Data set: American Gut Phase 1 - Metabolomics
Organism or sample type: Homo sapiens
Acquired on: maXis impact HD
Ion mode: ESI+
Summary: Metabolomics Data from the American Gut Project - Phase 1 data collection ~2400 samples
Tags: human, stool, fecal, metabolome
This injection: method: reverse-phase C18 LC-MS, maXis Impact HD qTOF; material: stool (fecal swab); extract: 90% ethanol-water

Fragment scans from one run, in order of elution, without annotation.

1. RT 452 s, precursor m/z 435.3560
# Ion m/z	Int.
98.983	100
116.992	23
133.088	15
83.088	11
209.148	10
210.003	9
116.960	8
198.985	8
259.202	8
435.357	8
227.199	8
255.227	8
256.241	8
372.795	8
182.998	7
283.260	7
113.129	7
118.997	7

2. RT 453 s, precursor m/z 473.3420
# Ion m/z	Int.
283.265	100
471.324	47
98.982	19
471.367	10
285.272	9
89.057	7
284.269	7
127.147	7
218.020	7
309.278	7
384.734	5
427.382	5
470.324	5
133.071	5
471.226	4
345.428	4

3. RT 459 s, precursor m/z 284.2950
# Ion m/z	Int.
284.291	100
195.173	8
82.073	7
233.897	6
242.285	5

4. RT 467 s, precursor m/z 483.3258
# Ion m/z	Int.
481.351	100
483.330	46
481.521	13
311.165	9
133.094	8
462.825	8
391.734	8
203.092	7
447.313	7
242.263	7
203.137	7
155.010	6
283.787	6
425.312	6
123.115	6
435.200	5
354.258	5
433.198	5

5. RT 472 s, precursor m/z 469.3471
# Ion m/z	Int.
469.348	100
227.200	20
311.295	16
171.132	14
466.314	13
466.222	10
410.321	9
137.096	8
149.130	8
467.547	7
184.081	7
299.277	7
297.243	7
336.275	6
127.113	6
234.154	6
311.239	6
349.300	6

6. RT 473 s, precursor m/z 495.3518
# Ion m/z	Int.
311.295	100
312.295	25
89.060	24
177.111	20
133.085	19
267.270	7
155.099	6
199.128	5
221.137	5
313.298	4
85.103	4
90.062	4
283.259	3
298.280	3
95.084	3
243.156	3
168.109	2
109.098	2

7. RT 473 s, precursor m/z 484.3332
# Ion m/z	Int.
311.295	100
311.256	14
312.293	13
89.061	12
117.089	9
482.364	8
311.221	7
481.316	7
121.107	7
166.085	6
377.211	6
103.040	6
168.185	6
87.045	6
110.106	5
172.138	5
175.128	5
313.306	5

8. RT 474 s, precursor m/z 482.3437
# Ion m/z	Int.
311.293	100
312.296	24
133.087	11
87.046	8
480.303	7
463.394	6
188.102	6
480.567	5
89.061	5
166.091	5
482.347	5
83.084	5
309.275	4
267.266	4
175.130	4
188.969	4
242.870	4
233.184	3

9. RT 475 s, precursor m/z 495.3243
# Ion m/z	Int.
495.322	100
311.295	69
312.299	23
133.085	14
89.061	10
87.045	6
177.112	5
146.093	3
267.272	3
493.345	3
155.152	3
276.154	3
311.250	3
155.092	3
179.115	2
199.122	2
312.245	2
111.110	2

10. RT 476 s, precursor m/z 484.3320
# Ion m/z	Int.
311.294	100
312.298	17
267.264	14
89.062	8
482.355	7
123.117	5
133.085	5
81.070	5
85.103	5
313.292	4
91.079	4
188.100	4
83.084	4
478.393	4
481.353	4
221.133	3
166.090	3
377.228	3

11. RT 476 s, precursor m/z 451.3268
# Ion m/z	Int.
311.295	100
133.085	21
312.298	18
89.058	15
177.114	14
98.984	9
87.043	7
221.135	6
90.068	5
131.074	5
267.270	5
116.999	4
83.086	4
181.157	4
449.200	4
227.199	4
109.102	3
284.123	3

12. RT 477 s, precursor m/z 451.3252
# Ion m/z	Int.
311.295	100
312.295	47
133.086	35
89.062	24
85.101	14
221.142	12
267.262	12
313.280	10
117.088	10
223.060	10
102.066	9
165.168	9
311.252	9
177.115	8
449.452	8
178.111	7
329.193	7
415.251	7

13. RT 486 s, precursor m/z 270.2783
# Ion m/z	Int.
270.276	100
268.265	2
83.088	2
84.080	2
147.062	2
159.132	2
115.076	2
192.162	1
214.215	1

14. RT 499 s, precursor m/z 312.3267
# Ion m/z	Int.
312.329	100
88.078	5
189.065	4
89.075	4
129.070	4
102.097	4
309.992	3

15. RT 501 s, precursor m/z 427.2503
# Ion m/z	Int.
109.100	100
127.111	20
411.380	10
393.373	8
427.256	5
228.997	5
247.007	3
263.054	3
162.962	3
394.715	3
267.270	3
198.990	3
217.001	3
265.078	3
81.071	2
181.977	2
394.368	2
243.119	2

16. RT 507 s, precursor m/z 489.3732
# Ion m/z	Int.
311.298	100
312.300	25
487.336	24
81.068	8
133.082	7
413.066	7
165.088	6
165.047	6
131.086	5
407.098	5
312.156	5
472.413	4
469.407	4
486.492	4

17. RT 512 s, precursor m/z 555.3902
# Ion m/z	Int.
555.386	100
185.140	8
552.540	7
176.153	6
313.289	5
111.116	5
283.282	5
553.327	5
86.058	5
297.287	4
185.113	4
477.793	4
101.092	4
257.204	4
162.047	4
121.063	4
81.031	3
205.105	3

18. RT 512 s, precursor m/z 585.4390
# Ion m/z	Int.
585.437	100
582.396	21
227.210	13
133.086	12
228.203	10
583.402	9
525.424	8
465.393	7
178.116	7
270.161	7
87.042	6
246.915	6
235.160	6
301.269	6
449.268	6
171.137	5
173.146	5
558.000	5

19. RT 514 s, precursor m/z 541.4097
# Ion m/z	Int.
541.407	100
99.081	18
177.110	15
538.587	15
87.043	14
203.128	14
118.094	14
128.061	14
283.277	13
117.092	12
145.086	12
300.292	11
190.916	11
539.532	11
431.286	10
484.343	8
228.186	8
231.023	8

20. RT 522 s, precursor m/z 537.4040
# Ion m/z	Int.
282.276	100
175.133	69
299.309	38
81.036	35
117.090	33
273.186	22
87.046	20
157.101	20
240.886	18
535.323	17
537.404	16
225.046	16
371.099	16
329.258	14
177.162	13
227.043	11
291.216	11
303.065	11

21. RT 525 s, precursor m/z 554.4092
# Ion m/z	Int.
554.410	100
175.133	46
186.124	45
244.166	44
291.224	38
117.090	27
215.139	26
87.043	24
493.266	22
314.304	18
552.386	18
552.435	17
108.085	17
551.581	16
216.149	16
315.284	16
131.039	15
145.109	15

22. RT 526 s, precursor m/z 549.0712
# Ion m/z	Int.
117.089	100
175.131	85
199.168	61
176.138	38
227.201	33
282.279	23
295.282	22
309.220	21
291.218	20
87.046	19
283.260	17
233.172	17
546.496	17
264.928	15
547.341	15
98.984	15
228.163	15
313.267	14

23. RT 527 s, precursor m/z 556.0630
# Ion m/z	Int.
553.410	100
554.413	38
117.091	26
175.134	15
81.030	14
215.145	12
233.174	11
244.169	9
186.122	7
108.087	5
227.198	5
146.110	5
553.477	4
291.213	4
554.339	4
87.044	4
99.079	4
554.475	4

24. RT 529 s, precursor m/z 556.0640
# Ion m/z	Int.
117.092	100
175.133	100
186.123	41
233.177	40
215.145	38
244.163	38
81.033	28
291.224	23
554.420	20
108.088	19
349.245	19
227.196	18
146.112	17
176.133	16
553.407	16
487.328	16
407.306	16
157.099	15

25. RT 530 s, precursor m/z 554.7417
# Ion m/z	Int.
117.091	100
186.125	35
233.176	29
175.135	28
215.147	24
291.210	14
157.128	12
135.098	12
89.061	11
195.146	10
221.155	9
551.627	8
280.268	8
307.156	8
166.134	8
485.827	8
514.347	7
176.139	7

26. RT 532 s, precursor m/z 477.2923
# Ion m/z	Int.
98.985	100
421.230	16
267.176	15
365.175	12
116.996	10
307.109	9
435.358	9
364.771	7
475.290	7
309.099	7
269.138	6
195.016	6
149.110	5
410.115	5
366.171	5
166.065	5
268.167	4
300.287	4

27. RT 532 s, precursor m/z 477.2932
# Ion m/z	Int.
98.985	100
435.362	14
267.171	12
365.166	7
477.288	7
116.994	6
475.319	6
268.175	5
309.104	5
355.274	4
475.498	3
266.837	3
176.134	3
438.381	3
436.350	3
422.251	3
474.318	3
366.270	2

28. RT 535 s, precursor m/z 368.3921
# Ion m/z	Int.
368.388	100
366.375	64
349.327	31
95.084	18
144.137	17
275.212	13
213.174	12
279.271	11
79.054	10
148.190	10
274.272	9
97.102	9
83.084	8
233.221	8
350.354	8
111.115	8
170.157	8
323.176	8

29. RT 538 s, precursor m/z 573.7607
# Ion m/z	Int.
175.133	100
117.091	98
233.174	62
291.216	46
571.418	37
572.024	27
215.144	23
204.153	20
81.031	19
273.177	18
407.303	16
244.165	15
101.063	13
489.998	12
571.101	12
321.742	12
331.217	12
195.150	11

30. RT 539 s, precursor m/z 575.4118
# Ion m/z	Int.
117.091	100
175.133	75
215.149	41
273.188	39
186.124	36
81.031	32
233.172	31
575.411	25
244.169	22
573.365	22
262.195	21
204.151	19
99.078	19
118.096	19
157.103	15
234.182	15
101.099	14
115.075	14

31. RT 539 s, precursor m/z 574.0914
# Ion m/z	Int.
117.091	100
175.132	90
186.122	46
233.175	43
81.030	36
204.156	30
571.424	25
291.213	17
292.221	15
273.186	15
87.044	14
389.261	13
215.147	13
157.103	12
195.808	10
563.346	10
151.151	10
157.129	10

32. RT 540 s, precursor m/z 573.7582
# Ion m/z	Int.
117.092	100
175.132	38
186.125	37
233.173	31
81.030	25
572.031	14
244.164	13
215.141	12
227.203	12
349.248	9
118.094	9
289.198	7
302.714	7
429.283	7
571.415	6
111.071	6
389.258	6
221.156	6

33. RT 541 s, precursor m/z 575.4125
# Ion m/z	Int.
175.134	100
117.091	98
186.123	61
101.097	28
215.145	22
233.173	21
81.033	19
99.080	18
572.032	16
166.127	15
216.142	14
215.117	13
291.215	13
157.118	13
282.288	10
135.098	10
352.242	9
157.097	9

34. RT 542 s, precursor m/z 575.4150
# Ion m/z	Int.
117.089	100
175.130	91
233.175	40
186.121	32
313.200	30
244.166	26
87.045	22
389.251	22
575.422	20
157.121	19
349.255	18
573.367	18
215.145	17
137.105	15
407.297	15
409.255	14
573.544	14
166.129	11

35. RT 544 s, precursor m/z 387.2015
# Ion m/z	Int.
387.196	100
385.247	14
341.194	10
154.129	8
109.105	8
342.199	8
385.306	7
221.119	6
223.066	6
341.166	6
240.008	5
259.200	5
382.193	5
379.832	4

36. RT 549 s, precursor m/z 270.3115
# Ion m/z	Int.
270.314	100
95.085	8
159.047	7
229.089	6

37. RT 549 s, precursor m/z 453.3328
# Ion m/z	Int.
453.336	100
187.036	63
98.984	26
205.048	14
184.135	12
188.042	12
352.309	10
189.039	8
193.161	8
283.170	7
307.224	6
391.087	6
437.358	5
451.391	5

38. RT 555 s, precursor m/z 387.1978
# Ion m/z	Int.
387.202	100
385.251	29
341.200	14
139.109	10
299.052	9
95.050	8
225.040	8
284.155	8
338.338	7
385.351	6
342.200	5
371.223	5
271.110	5
140.972	4

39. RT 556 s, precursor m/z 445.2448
# Ion m/z	Int.
445.241	100
443.335	64
443.297	34
415.264	11
341.207	9
220.149	9
225.055	9
121.023	8
319.296	8
167.058	7
175.132	7
414.340	7
443.113	7
387.303	6
428.252	6
143.021	6
385.294	6
399.204	6

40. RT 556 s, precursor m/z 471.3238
# Ion m/z	Int.
471.328	100
353.237	10
117.089	9
469.306	7
468.553	7
461.083	7
125.094	6
111.115	5
305.166	5
409.336	5
410.188	5
149.100	5
468.373	5
361.192	4

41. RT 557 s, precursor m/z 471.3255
# Ion m/z	Int.
471.324	100
468.331	10
307.100	8
146.108	8
167.052	8
468.366	7
201.050	6
445.365	6
431.267	6
468.416	5

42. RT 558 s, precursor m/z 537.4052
# Ion m/z	Int.
282.278	100
299.297	22
283.287	19
284.331	15
256.257	10
331.074	9
281.295	9
535.545	9
291.222	8
537.408	8
145.083	8
248.989	8
535.268	8
225.043	8
281.050	8
85.100	8
311.309	7
328.208	7

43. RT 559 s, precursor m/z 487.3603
# Ion m/z	Int.
487.367	100
326.994	10
341.322	8
121.104	7
331.213	7
485.477	7
273.237	6
364.038	6
444.962	6
485.337	6
142.157	6
435.180	6
313.266	5
244.133	5
484.368	5

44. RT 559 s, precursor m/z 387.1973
# Ion m/z	Int.
387.197	100
385.254	22
341.197	10
283.153	7
371.195	7
225.039	6
202.075	5
197.084	4
369.351	4
300.060	4
283.269	3
106.865	3
133.103	3
342.209	3

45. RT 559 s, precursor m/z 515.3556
# Ion m/z	Int.
515.352	100
98.985	50
512.363	25
84.048	16
513.336	11
246.241	10
504.257	10
435.356	10
475.303	9
257.257	9
341.137	9
267.174	9
405.028	9
145.102	8
158.052	7
277.996	7
281.301	7
489.809	7

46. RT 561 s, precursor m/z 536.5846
# Ion m/z	Int.
282.282	100
87.044	28
299.303	23
281.293	17
283.283	17
533.335	13
533.379	12
196.920	8
284.282	8
307.098	7
201.094	7
241.100	7
299.067	6
100.075	6
255.215	6
309.321	6
319.080	6
198.908	6

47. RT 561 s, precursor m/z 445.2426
# Ion m/z	Int.
443.331	100
445.238	89
399.236	14
341.185	12
443.291	12
87.042	9
149.133	9
149.024	8
212.215	8
359.015	8
110.095	7
133.975	7
246.136	7
442.276	7
297.325	6
179.069	6
401.251	6
179.089	6

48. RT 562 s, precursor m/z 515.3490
# Ion m/z	Int.
515.353	100
98.983	28
512.500	23
133.086	13
512.380	11
411.274	11
513.334	11
190.897	10
513.505	9
251.128	8
313.299	8
431.355	8
84.047	8
117.090	8
216.123	8
275.195	8
386.041	8
435.367	8

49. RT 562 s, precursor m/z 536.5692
# Ion m/z	Int.
282.280	100
283.282	10
223.060	10
319.144	9
534.433	9
235.154	8
299.314	8
533.351	8
534.296	7
99.042	7
133.089	7
481.013	7
534.566	6
298.290	6
205.102	6
253.038	6
533.522	6
254.246	6

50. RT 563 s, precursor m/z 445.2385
# Ion m/z	Int.
445.241	100
443.341	39
443.294	22
243.082	10
117.090	8
399.237	8
360.025	8
292.154	8
149.019	7
203.189	7
366.259	6
207.184	6
361.171	6
341.185	6
418.234	6
443.246	6
224.066	6
226.050	6

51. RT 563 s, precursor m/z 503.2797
# Ion m/z	Int.
503.279	100
311.295	11
501.320	11
501.373	11
305.319	8
457.275	8
367.219	7
293.224	6
165.090	6
292.222	6
501.128	6
173.004	6
233.123	5
371.793	5
415.230	5
399.225	4
312.283	4
370.324	4

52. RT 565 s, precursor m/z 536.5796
# Ion m/z	Int.
536.580	100
282.281	46
299.305	9
87.044	7
281.305	7
283.287	6
533.367	6
284.293	5
519.509	4
85.103	3
533.405	3
285.291	3
300.306	3
419.237	3
400.300	3
80.947	3
363.172	3
168.092	3

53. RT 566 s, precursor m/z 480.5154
# Ion m/z	Int.
480.518	100
98.984	32
87.042	12
228.224	9
212.082	9
194.082	7
277.205	7
256.264	6
237.133	5
421.999	5
465.369	5
203.130	4

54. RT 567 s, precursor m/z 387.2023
# Ion m/z	Int.
387.198	100
385.255	58
173.027	12
199.179	11
285.168	11
149.099	11
340.320	9
176.146	9
267.126	9
89.060	8
91.059	8
250.214	8
283.153	8
218.078	7
341.199	6
206.998	5
385.337	5

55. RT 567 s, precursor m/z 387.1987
# Ion m/z	Int.
387.199	100
385.263	47
341.181	20
339.034	8
368.320	8
277.217	7
273.216	6
342.201	6
167.083	6
326.375	6
149.135	6
340.341	6

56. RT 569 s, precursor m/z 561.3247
# Ion m/z	Int.
559.378	100
561.327	98
310.313	53
282.282	37
124.089	28
559.508	21
281.296	16
87.043	12
327.333	10
173.126	10
309.328	9
515.317	8
338.353	8
104.106	7
190.898	7
283.275	7
553.681	7
300.297	7

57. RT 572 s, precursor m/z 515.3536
# Ion m/z	Int.
515.356	100
98.983	27
84.043	22
496.392	10
513.486	10
512.390	9
513.321	8
512.489	8
203.109	8
506.379	7
176.964	6
190.900	6
145.101	6
149.046	6
221.098	6
232.214	5
381.253	5
410.383	5

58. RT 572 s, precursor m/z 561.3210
# Ion m/z	Int.
559.386	100
561.322	69
310.306	46
282.280	34
124.085	23
559.517	13
515.328	10
309.323	9
281.289	8
536.907	8
510.267	7
125.064	7
223.940	7
553.934	7
243.123	6
279.242	6
233.176	6
283.147	6

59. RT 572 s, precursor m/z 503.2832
# Ion m/z	Int.
503.280	100
457.279	39
501.378	15
501.350	14
117.089	13
299.051	13
501.309	11
460.245	10
500.334	9
351.152	9
168.076	8
237.177	7
484.335	7
500.418	7
500.376	7
477.410	7
478.096	6
195.102	6

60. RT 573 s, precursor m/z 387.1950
# Ion m/z	Int.
387.197	100
341.190	29
385.268	15
339.349	10
385.351	9
304.304	7
97.098	6
168.058	6
282.343	5

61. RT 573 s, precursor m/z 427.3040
# Ion m/z	Int.
427.300	100
95.087	9
121.100	9
165.090	7
166.096	7
84.044	6
424.470	6
175.130	6
407.290	6
425.296	5
357.328	5
383.291	5
155.105	5
164.079	5
408.346	5

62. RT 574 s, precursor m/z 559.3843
# Ion m/z	Int.
559.382	100
515.311	18
87.043	17
124.087	13
233.175	8
457.281	8
556.437	8
97.068	7
557.560	7
311.294	7
556.364	7
556.548	7
125.092	7
222.137	7
371.230	6
117.086	6
469.317	6
557.379	6

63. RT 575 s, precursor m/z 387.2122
# Ion m/z	Int.
385.241	100
385.264	86
150.126	61
225.058	54
339.333	50
341.190	50
221.123	45
137.135	41
212.998	37
385.315	37
143.962	36
253.139	32

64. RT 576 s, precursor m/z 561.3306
# Ion m/z	Int.
559.380	100
561.325	84
310.309	43
559.500	25
282.276	21
516.323	10
124.085	9
281.300	8
515.336	8
299.298	7
120.082	7
238.968	6
327.343	6
469.303	5
308.019	5
310.771	5
409.176	5
458.281	5

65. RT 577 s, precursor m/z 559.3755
# Ion m/z	Int.
559.380	100
124.089	17
457.286	15
264.183	11
557.381	11
233.234	10
203.086	10
308.855	8
145.086	8
313.296	8
85.045	8
87.037	7
545.397	7
82.029	7
390.230	7
426.796	7
135.102	6
190.904	6

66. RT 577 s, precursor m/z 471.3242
# Ion m/z	Int.
471.327	100
84.044	7
468.503	7
171.140	6
468.348	6
427.275	6
182.129	5
428.264	4
203.031	4
292.804	4
451.330	4
469.396	4
152.138	4
469.231	4

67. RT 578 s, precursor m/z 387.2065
# Ion m/z	Int.
385.256	100
339.345	84
341.194	57
385.290	51
340.339	40
385.146	33
385.354	28
121.097	27
341.170	25
342.195	25
339.236	23
359.194	20
176.995	17
301.203	16

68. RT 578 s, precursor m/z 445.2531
# Ion m/z	Int.
443.330	100
399.239	25
269.141	15
441.237	13
170.928	11
263.240	11
372.114	10
400.238	10
355.088	9
205.109	8
377.027	8

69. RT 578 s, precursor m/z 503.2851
# Ion m/z	Int.
503.287	100
457.279	11
501.330	11
399.242	10
457.239	7
393.285	6
500.403	6
117.088	6
95.085	5
193.071	5
501.379	5
154.040	5
264.254	5
338.279	4
460.443	4
353.227	4
206.159	4
191.144	3

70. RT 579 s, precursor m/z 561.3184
# Ion m/z	Int.
559.383	100
561.323	94
282.277	31
310.312	14
124.086	13
559.522	12
515.316	12
83.089	9
309.320	7
93.032	7
470.306	7
281.273	6
415.236	6
414.312	6
281.297	5
541.349	5
299.303	5
474.281	5

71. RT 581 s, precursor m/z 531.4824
# Ion m/z	Int.
531.484	100
529.409	6
119.091	5
291.211	5
408.074	5
281.190	5
529.217	5
175.146	4
419.251	4
284.264	4
529.369	4
529.331	3
190.905	3
466.849	3
528.405	3
294.273	3
407.335	3
187.108	3

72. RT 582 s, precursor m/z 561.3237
# Ion m/z	Int.
559.381	100
561.322	74
310.312	18
282.278	18
559.523	12
124.085	10
515.321	9
98.989	7
457.282	6
178.114	6
281.293	6
518.440	6
371.238	5
267.198	5
309.272	5
109.101	5
310.351	5
322.284	5

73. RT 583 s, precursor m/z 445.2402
# Ion m/z	Int.
445.237	100
443.333	47
443.301	16
443.253	9
173.130	8
140.041	7
148.128	6
394.045	6
160.145	6
442.380	5
300.965	5

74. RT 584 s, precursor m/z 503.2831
# Ion m/z	Int.
503.281	100
501.372	17
501.339	14
415.228	12
486.355	11
399.237	10
500.282	10
476.489	9
421.393	8
457.269	7
361.145	7
458.288	7
288.269	6
377.191	6
389.251	5
462.970	5
